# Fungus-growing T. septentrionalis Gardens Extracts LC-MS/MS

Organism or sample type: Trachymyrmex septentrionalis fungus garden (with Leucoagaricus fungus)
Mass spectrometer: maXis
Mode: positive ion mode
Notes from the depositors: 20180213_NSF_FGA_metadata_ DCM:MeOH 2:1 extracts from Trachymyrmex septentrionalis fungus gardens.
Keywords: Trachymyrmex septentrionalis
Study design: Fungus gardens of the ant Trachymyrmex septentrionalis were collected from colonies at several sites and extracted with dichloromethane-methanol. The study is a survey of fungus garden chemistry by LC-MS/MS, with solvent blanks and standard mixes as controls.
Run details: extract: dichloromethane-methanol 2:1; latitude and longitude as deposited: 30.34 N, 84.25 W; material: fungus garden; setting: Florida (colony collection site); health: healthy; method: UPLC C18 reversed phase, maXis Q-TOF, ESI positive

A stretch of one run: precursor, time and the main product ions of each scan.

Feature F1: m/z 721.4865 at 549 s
   Ion m/z       Int.
  163.1487          9
  175.1498         22
  219.0658         16
  221.0837         18
  237.0754         13
  248.0686         11
  249.0797          9
  257.1057          9
  265.0728         10
  266.0179          8
  267.0896         23
  276.1105         12
  280.1639         10
  283.0755         11
  286.0971          9
  302.1258         10
  304.1618          9
  308.1500         21
  311.1147         15
  311.1419         11
  313.2656         11
  323.1510         19
  332.0835         10
  333.0915          9
  333.1974          9
  351.0909          8
  354.2125          8
  367.2156         11
  377.2539          9
  391.2585         14
  494.2847         10
  553.1055          8
  662.4643         14
  719.4150         10
  719.4691         51
  721.4938        100

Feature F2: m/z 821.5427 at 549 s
   Ion m/z       Int.
  139.1216         22
  157.1237         18
  167.0495         17
  175.0735         13
  175.1337         13
  184.0731         29
  229.0899         15
  234.1571         14
  239.1241         13
  263.0980         13
  283.1196         64
  284.1229         13
  291.1149         15
  299.0598         17
  318.2147         14
  324.1574         20
  346.1716         13
  349.1792         27
  376.1409         16
  388.1692         13
  436.2260         15
  470.3973         14
  505.3548         13
  515.4219         13
  530.3752         13
  629.5134         18
  649.3865         17
  661.5117         13
  662.5438         15
  664.5642         18
  707.5365         14
  817.5612         18
  818.6500         24
  819.5711         23
  819.6492         15
  821.5363        100

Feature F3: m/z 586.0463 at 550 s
   Ion m/z       Int.
  135.0141         14
  163.0593         12
  186.1127         11
  207.9532         13
  228.9073         10
  245.1273         10
  277.2143         13
  287.9227         10
  287.9616         15
  300.1852         10
  303.1029         15
  308.9930         10
  326.3257         10
  346.1698         10
  353.1014         10
  393.9742         33
  413.9736         10
  455.9814         10
  456.0095         11
  475.9815         20
  477.2872         10
  477.9991         11
  494.0072         11
  495.9840          9
  503.0671         11
  509.1738         10
  516.4500         11
  524.3680          9
  551.5013         12
  557.3560         10
  558.0107        100
  558.9562         13
  559.0447         12
  583.3867         16
  583.4322         11
  586.0428         36

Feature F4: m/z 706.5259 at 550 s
   Ion m/z       Int.
  128.0424          6
  142.0816          7
  149.0562          5
  177.0875         20
  193.1157          5
  193.1833          5
  211.1377          5
  269.1017          8
  280.1540          7
  288.1210          7
  306.1385         16
  307.1372          8
  324.1559          9
  325.1594          5
  326.1617          6
  334.1319         12
  337.2315          5
  352.1331          9
  370.1501         19
  397.3087          6
  424.2596          7
  436.2784          7
  447.2810          5
  464.2697          7
  465.2747          5
  482.2790         27
  483.2860         10
  497.4105          6
  537.3868          5
  548.4049          6
  576.3807          6
  593.3534          7
  594.3959         37
  595.4019         17
  645.4535          5
  706.5245        100

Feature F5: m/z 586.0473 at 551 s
   Ion m/z       Int.
  115.0456          7
  151.0345         10
  158.0810          9
  162.0990         10
  191.1819         15
  209.0772         11
  219.1760          9
  243.0830         11
  245.1421          9
  247.1489         10
  267.0843          7
  282.2016          8
  288.9293         12
  327.7721          9
  347.1709          9
  363.1670          8
  369.9669          9
  371.7833         13
  385.2493         10
  393.9803         14
  396.9638          8
  411.9959          8
  413.3575          9
  413.9930          8
  414.9661          7
  455.9812         13
  473.3344          8
  473.9999          8
  475.9851         10
  477.9850         10
  504.0496         11
  530.0670          8
  537.9843          7
  558.0128        100
  583.3366          6
  586.0445          7

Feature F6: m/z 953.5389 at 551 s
   Ion m/z       Int.
  121.0626          4
  153.0574          4
  163.1142         12
  205.1239          9
  225.0436          4
  231.0968          4
  291.1331          4
  393.1005          4
  407.2120          4
  415.1785         14
  415.3091          4
  416.1810          4
  458.1802          4
  471.2350          9
  473.3609          4
  514.2705          4
  563.2271        100
  564.2342         39
  565.2322          8
  566.2433          5
  619.2891         69
  620.3004         27
  675.2745          4
  675.3521         55
  676.3699         16
  677.3665          7
  711.2797          6
  712.2671          4
  729.2883          6
  730.2822          5
  731.4159         34
  731.4871          4
  732.4213         21
  732.4781          8
  733.4215          4
  879.4758          5

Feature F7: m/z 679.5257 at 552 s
   Ion m/z       Int.
  163.1164         15
  173.1348          9
  176.1369         10
  177.0871         34
  178.0882         15
  179.1286          9
  195.1128         11
  233.1299         30
  251.1355         10
  264.1958          9
  266.1801         14
  279.1298         33
  280.1456         18
  281.1967          9
  297.1395         12
  308.2029         11
  312.2234         10
  335.1933         26
  353.2022         22
  366.1618         12
  391.2626        100
  392.2650         24
  409.2716         26
  410.2738         11
  437.3450         20
  438.3667          9
  465.3228         47
  466.3409         26
  468.3402         10
  483.3502         14
  521.3948         31
  522.3943         23
  567.4102         18
  595.4716         33
  596.4752         13
  679.5323         46

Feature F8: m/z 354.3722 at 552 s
   Ion m/z       Int.
  102.0954          6
  109.0996          3
  111.1181          5
  123.1138          5
  131.1226          4
  153.1257          4
  154.1400          2
  177.1686          5
  184.1845          2
  200.2020          4
  201.2079          5
  215.2079          3
  242.2617          3
  255.8699          3
  270.2751          4
  279.1300          4
  285.9070          2
  352.3612          2
  354.3739        100

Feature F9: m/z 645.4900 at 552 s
   Ion m/z       Int.
   96.0535          2
  119.0802          2
  133.1013          3
  177.0563          5
  177.0869        100
  178.0905          3
  179.1024          3
  191.1103          3
  193.0778          2
  193.1195         40
  193.1614          2
  193.2181          2
  207.1256          2
  209.1501          6
  249.1441          3
  265.1764         29
  266.1831          6
  286.1441          9
  304.1664          3
  309.2018         24
  310.2027          3
  326.2356          3
  337.2337         26
  338.2413          2
  360.2096          3
  365.2667          2
  379.2294          2
  397.2960          6
  405.2990          2
  406.2207          3
  406.2477          3
  425.3214          5
  469.3448         10
  470.3581          4
  490.3575          2
  497.3776          3

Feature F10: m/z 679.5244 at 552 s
   Ion m/z       Int.
  109.0978          6
  138.0669          6
  177.0847          8
  179.1015          8
  187.0377          5
  195.0641          6
  221.1407          6
  233.1262          8
  279.1340         25
  310.1222          6
  325.2199          9
  335.1974         60
  335.3058          6
  337.2366          5
  338.2515          7
  353.2104         27
  382.2668          6
  391.2607        100
  392.2588         11
  399.1629          5
  409.2270          8
  409.2677         29
  410.2793          6
  437.3398         19
  465.3331         66
  466.3364         14
  483.3376         16
  484.3471          9
  494.4046          6
  521.3925         12
  595.4697          8
  595.4957          9
  596.4917          6
  677.4091         13
  677.4482         12
  679.5242         27

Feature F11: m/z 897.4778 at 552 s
   Ion m/z       Int.
  131.0866         13
  149.0567         11
  149.0935         11
  163.1138         20
  217.1042         27
  249.1113         20
  263.1155         11
  279.1891         14
  342.2077         13
  348.1352         11
  406.1757         11
  407.3708         11
  415.1687         12
  416.1750         15
  443.2060         13
  448.2706         15
  472.2579         19
  473.2710         16
  538.2620         11
  563.2408        100
  564.2413         37
  565.2358         18
  574.4606         18
  590.4684         11
  607.2468         11
  609.2551         15
  619.2864         72
  620.2956         32
  621.2944         15
  675.3469         68
  676.3430         23
  677.3679         13
  700.4819         11
  711.2113         13
  733.4840         24
  815.0271         15

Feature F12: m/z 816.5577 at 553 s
   Ion m/z       Int.
  159.0712          5
  184.0667          7
  207.1317          5
  235.0920          6
  257.2241          7
  263.0921          5
  265.1013          5
  270.1499          9
  274.1434          6
  276.1330          5
  282.0947          6
  283.1302         10
  293.1688         10
  294.1725          8
  316.1562          6
  323.1043          5
  355.0886          5
  358.1702          5
  362.1558         10
  372.2839          5
  387.2812          5
  406.1813          6
  434.2690          5
  435.2336          6
  549.3337          6
  589.3550          5
  704.4144          5
  754.5436          7
  755.5281          5
  756.5370         16
  756.6142          7
  757.5479         17
  813.5591          6
  814.5417         30
  815.0382         32
  816.5575        100

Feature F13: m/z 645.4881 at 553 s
   Ion m/z       Int.
  163.0744          3
  177.0880        100
  178.0926         13
  187.1484          3
  188.1089          3
  190.1280          6
  193.1187         21
  195.9973          3
  209.1561          3
  217.1257          6
  235.0838          4
  245.1174          4
  258.1457          3
  265.1801         20
  286.1435         16
  304.1508          6
  305.1884          3
  308.1418          3
  309.2158          7
  310.2061          5
  311.2216          3
  323.3059          3
  325.2239          4
  332.2283          6
  337.2344         18
  342.2198          3
  360.2232          5
  378.2322          8
  406.2193          6
  407.2243          5
  411.3547          4
  469.3562          6
  470.3484          4
  480.3083          3
  518.3396          4
  629.4749          3

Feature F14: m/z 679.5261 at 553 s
   Ion m/z       Int.
   95.0866         20
  157.0733         15
  181.0817         12
  205.1376         14
  234.1280         15
  251.1375         22
  252.1451         12
  267.0837         11
  279.0667         12
  279.1291         19
  280.1394         20
  286.1885         23
  308.1849         11
  325.2059         15
  333.2181         13
  335.1985        100
  336.1831         15
  336.2704         14
  353.2017         22
  354.2142         21
  356.2162         17
  391.2576         65
  397.2756         12
  428.2776         14
  465.2791         15
  465.3356         53
  466.3328         19
  483.3371         23
  484.3451         16
  507.3348         12
  517.1837         14
  521.3799         13
  595.4625         30
  597.4833         13
  676.4749         18
  677.4140         17

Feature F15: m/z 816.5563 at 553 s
   Ion m/z       Int.
   95.0870          5
  255.1078          7
  263.2393          4
  265.0983          9
  272.1694          4
  283.1154          7
  307.1599          4
  318.1632          5
  334.1562          6
  356.0668          4
  357.0093          4
  359.1566          4
  360.1388          5
  362.1588         19
  363.1607          5
  364.1902          4
  371.2663          4
  388.1166          5
  412.3772          4
  417.2296          6
  438.2892          7
  531.2997          4
  550.3951          4
  577.3925          5
  592.3116          4
  704.4480          6
  705.4536          5
  733.9865          4
  754.5378          4
  756.5417          8
  813.4445          4
  813.5519          6
  814.3337          4
  814.5419         29
  815.0391         14
  816.5623        100

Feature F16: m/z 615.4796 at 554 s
   Ion m/z       Int.
  121.0663          3
  123.0796          4
  141.0530          6
  151.0753         14
  158.0602          3
  167.0701          6
  169.0496         15
  169.0857          4
  170.0517          3
  177.0575          5
  177.0870        100
  178.0761          3
  178.0952          3
  179.0728          8
  179.1033         10
  191.1024          3
  193.1196         43
  194.1235          8
  195.0655         26
  196.0637          5
  197.0793          5
  213.0725          5
  214.0771          3
  223.0622          9
  224.0618          5
  241.0705         30
  265.1874          4
  309.2030         11
  310.1989          4
  337.2366         20
  353.2692          3
  433.2942          3
  469.3560         12
  470.3739          4
  558.0046          3
  613.4559          3

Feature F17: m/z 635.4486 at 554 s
   Ion m/z       Int.
  107.0908          5
  125.0808          4
  159.1192          2
  175.1087          3
  182.0760          2
  234.2406          3
  241.1943          3
  266.1676          3
  306.2420          2
  310.9414          4
  322.2033          3
  364.2241          3
  365.2060          3
  391.1702          3
  393.3458          2
  411.1988          8
  424.2998          2
  447.2368          2
  447.3881          3
  449.2490          3
  465.2473          6
  469.3436          3
  505.3690          3
  521.3102          6
  522.3107          7
  523.3184         28
  524.1777          3
  524.3232          8
  525.3456          5
  575.4636          3
  577.3538          3
  579.3929          6
  633.3799          3
  633.4376         32
  633.5396          3
  635.4485        100

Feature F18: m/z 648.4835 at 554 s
   Ion m/z       Int.
  173.1303         15
  176.1045         16
  176.1236         19
  177.0902         58
  178.0932         15
  190.1220         44
  191.1232         17
  193.1191         45
  217.1222         15
  218.1367         19
  239.2322         15
  245.1200         66
  259.1091         14
  261.1507         16
  263.1453         24
  265.1667         21
  268.1258         27
  276.1682         20
  286.1449        100
  287.1592         20
  291.1956         19
  304.1525         58
  305.1558         26
  309.2050         16
  322.1682         26
  323.1675         19
  332.2221         34
  337.2378         23
  378.2271         94
  406.2249         64
  413.3652         16
  434.2907         30
  469.3469         18
  490.3594         17
  519.3551         19
  648.4849         46

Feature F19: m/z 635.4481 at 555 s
   Ion m/z       Int.
  133.0637          5
  188.0921          6
  210.1113          3
  225.1144          6
  236.1719          4
  249.1069          7
  251.1525          5
  265.2462          4
  271.2427          4
  276.2041          4
  323.2971          4
  335.0931          3
  346.2090          3
  362.2331          3
  368.2392          4
  391.2602          3
  409.1609          3
  409.1936          5
  409.2263          5
  410.1823          3
  411.1973          4
  456.3885          4
  467.2520          4
  469.3084          3
  489.3587          3
  495.4201          4
  521.2982         15
  522.3300          5
  523.3207         15
  524.3604          9
  524.4526          3
  615.4939          3
  619.4348          4
  633.1541          4
  633.4282         31
  635.4451        100

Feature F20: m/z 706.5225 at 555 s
   Ion m/z       Int.
  128.0333         19
  145.1027         11
  147.0858          8
  149.0408         12
  150.0888          8
  189.1720          8
  203.0758          9
  246.1497         21
  261.1491          8
  270.1096          9
  280.1530         11
  290.1362         16
  296.1227         17
  306.1310         10
  307.1382         12
  308.1510         21
  315.0555         10
  316.1247         10
  324.1433         12
  336.1396         20
  355.0801         10
  365.1917          8
  367.3393         10
  378.2720          9
  437.2419          9
  438.2742         16
  464.2605          9
  482.2872         16
  548.3842         15
  550.4113         33
  594.4044         36
  595.3995         15
  595.4626          9
  596.4442          9
  643.5642          8
  706.5220        100

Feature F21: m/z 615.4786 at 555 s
   Ion m/z       Int.
  123.0816          9
  129.0671          7
  142.0033         10
  151.0778         18
  152.0762         16
  161.1312          8
  167.0698         18
  169.0507         29
  169.0866         20
  177.0578          9
  177.0901        100
  178.0913         17
  179.0272          9
  179.0701         12
  180.0511          7
  193.1201         37
  195.0626         38
  196.0689          7
  197.0781         35
  197.1810          7
  198.0858          8
  199.1073         12
  221.0464          8
  223.0607         43
  224.0632          7
  239.0647          7
  241.0699         64
  242.0690         26
  251.1564          7
  297.1273          7
  309.2037         22
  317.2145          7
  337.2364         24
  469.3472         14
  470.3475         10
  482.2809          8

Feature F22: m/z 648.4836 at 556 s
   Ion m/z       Int.
  109.1053          7
  176.1048         11
  177.0901         18
  188.1066         19
  190.1206         47
  191.1307         15
  193.1185         11
  217.1186          7
  226.1161         16
  244.1345          9
  245.1174         53
  246.1162          9
  263.1272          8
  276.1579         13
  286.1434        100
  287.1401         19
  304.1564         56
  305.1463          7
  322.1660         28
  332.1464         11
  332.2174         12
  350.1634         12
  360.2200         17
  378.2228         50
  379.2276         26
  380.2321          8
  406.2206         42
  407.2240          9
  425.2320          8
  434.2917         14
  435.2979          8
  462.2872         17
  490.3459         30
  536.3640         20
  586.4010         11
  648.4816         29

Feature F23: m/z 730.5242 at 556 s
   Ion m/z       Int.
  121.0991          5
  125.0296          5
  150.0881          5
  157.1219          4
  182.0764          4
  191.1778          5
  195.1078          4
  200.0828          8
  229.0695          5
  239.0898         17
  257.1057          8
  264.2665          5
  333.2000          4
  334.1977          4
  337.1518          6
  340.2134          6
  344.2479          4
  367.2084          5
  383.2966          4
  442.2786          4
  452.3322          6
  453.2987          4
  486.2655          5
  506.2732         11
  509.3566          4
  512.3755          5
  535.9587          4
  554.4024          8
  587.0222          4
  589.5208          9
  615.4850          5
  618.3889         17
  618.5198          4
  619.3922          8
  728.5165         21
  730.5253        100

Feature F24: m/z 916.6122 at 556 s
   Ion m/z       Int.
   95.0873         19
  109.0835         15
  148.1171         14
  153.0500         14
  176.0941         15
  193.1261         12
  269.2011         14
  297.0830         15
  332.1809         32
  333.1955         19
  356.1966         16
  358.1719         14
  360.1752         17
  361.1521         16
  361.1834         17
  378.1945         28
  383.1290         14
  427.2409         12
  434.2384         14
  443.2285         28
  533.2478         17
  553.9858         17
  575.2109         16
  630.4924         18
  633.2701         12
  647.4449         13
  685.4244         13
  716.9106         13
  748.5227         16
  804.4748         15
  856.6119         19
  861.4383         15
  883.5259         14
  903.5371         15
  914.6097         16
  916.6060        100

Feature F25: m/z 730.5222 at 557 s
   Ion m/z       Int.
   98.0559          4
  118.0881          4
  151.0746          5
  182.0750          4
  195.1075          4
  200.1082          4
  219.0666          5
  221.0829          5
  221.1161          4
  228.0882         19
  233.1356          4
  237.0784          8
  244.1277          4
  280.1505          4
  281.1002          7
  294.1886          4
  299.2537          5
  330.1514          6
  442.2730          4
  452.3361          4
  453.3510          5
  470.3553          5
  500.3446          4
  554.3962          4
  555.4030          8
  589.5034          4
  594.5082          4
  601.5338          4
  615.4910          4
  616.3703          5
  617.3934          4
  618.3959         25
  619.4082          6
  667.5238          5
  728.5149         12
  730.5247        100

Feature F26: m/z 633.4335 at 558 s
   Ion m/z       Int.
  111.1191          7
  123.1346          5
  193.0960         14
  203.0998          6
  203.1824          6
  223.0513          5
  232.1374          5
  273.1147          6
  287.1642          5
  319.2204          4
  330.2470          6
  395.8439          3
  409.1855         11
  410.1442          5
  411.1990          4
  462.3340          3
  463.3803          5
  477.3245          7
  500.3033          5
  521.3086         36
  522.3073         18
  523.3268         10
  577.3779          2
  579.3822          3
  593.4386          4
  613.5016          6
  624.2773          3
  630.5449          4
  631.4068          7
  631.5008          6
  631.5789          4
  633.4353        100

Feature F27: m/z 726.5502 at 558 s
   Ion m/z       Int.
  135.1123         15
  146.0438         11
  164.0744         10
  182.0822         13
  189.1511         10
  210.0726         35
  211.0683         15
  212.0891         14
  228.0856        100
  228.1979         13
  229.0902         11
  234.1854         10
  243.1000         18
  244.1304         12
  246.1029         21
  266.2224         18
  294.2061         44
  322.2012         35
  340.2169         36
  341.2003         11
  358.2240         42
  410.2973         10
  424.3456         24
  442.2823         27
  452.3426         34
  453.3290         24
  470.3506         23
  511.3248         10
  512.3517         17
  513.3766         15
  554.3992         54
  555.4202         37
  595.4462         12
  616.3829         14
  666.5160         19
  667.5416         20

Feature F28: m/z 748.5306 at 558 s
   Ion m/z       Int.
  102.0888          8
  157.1207         10
  173.1291         13
  184.0665         10
  210.0881          8
  228.0842         23
  260.1695         10
  268.9899          6
  300.1210          6
  306.1634          6
  311.0732          7
  317.1215          8
  329.2332          6
  332.1498          7
  334.1800         11
  336.1375          8
  400.9862          6
  412.3481          7
  423.2032          7
  426.3637          6
  442.2850         13
  475.3196          7
  506.2964          9
  506.3259          8
  576.3867         11
  580.9450          6
  622.3780          8
  635.3912         12
  636.4115         10
  637.4063          7
  668.4667          9
  688.4229          7
  688.5142         25
  689.5201          8
  731.6396          6
  748.5315        100

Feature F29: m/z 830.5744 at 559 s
   Ion m/z       Int.
  123.0829          4
  147.0408          3
  148.0757          3
  150.0896          3
  165.1101          4
  217.0973          7
  224.7973          4
  231.0870          4
  259.1957          4
  277.1524          6
  288.1645          4
  294.2394          3
  311.1420          3
  316.1429          3
  334.1628         15
  339.1055          5
  344.1512          4
  354.1784          4
  400.2528          3
  447.2001          3
  477.3058          3
  499.4063          3
  577.3883          3
  647.4062          3
  650.5660          9
  658.4407          7
  668.5840          3
  716.4429          5
  718.5267          4
  719.4665          4
  768.5292          4
  770.5493         10
  771.5554          4
  813.5060          3
  828.5676         16
  830.5732        100

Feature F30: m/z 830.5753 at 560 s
   Ion m/z       Int.
  115.0751          4
  123.1157          4
  124.0851          7
  147.0451          5
  151.1077          4
  185.1366          4
  219.0600          4
  230.0885          4
  234.1075          5
  241.1776          4
  255.1763          6
  258.1483          4
  259.1342          4
  260.1736          4
  293.0999          4
  304.1523          4
  306.1761         10
  312.2555          4
  332.1565          6
  334.1650         32
  335.1773          4
  337.2372          4
  352.1806          7
  353.2168          4
  388.1277          4
  435.2596          4
  491.3316          5
  499.4149          4
  519.2581          4
  523.3653          4
  575.5028          5
  659.4342          4
  759.5007          4
  770.5622         11
  828.5682         17
  830.5743        100
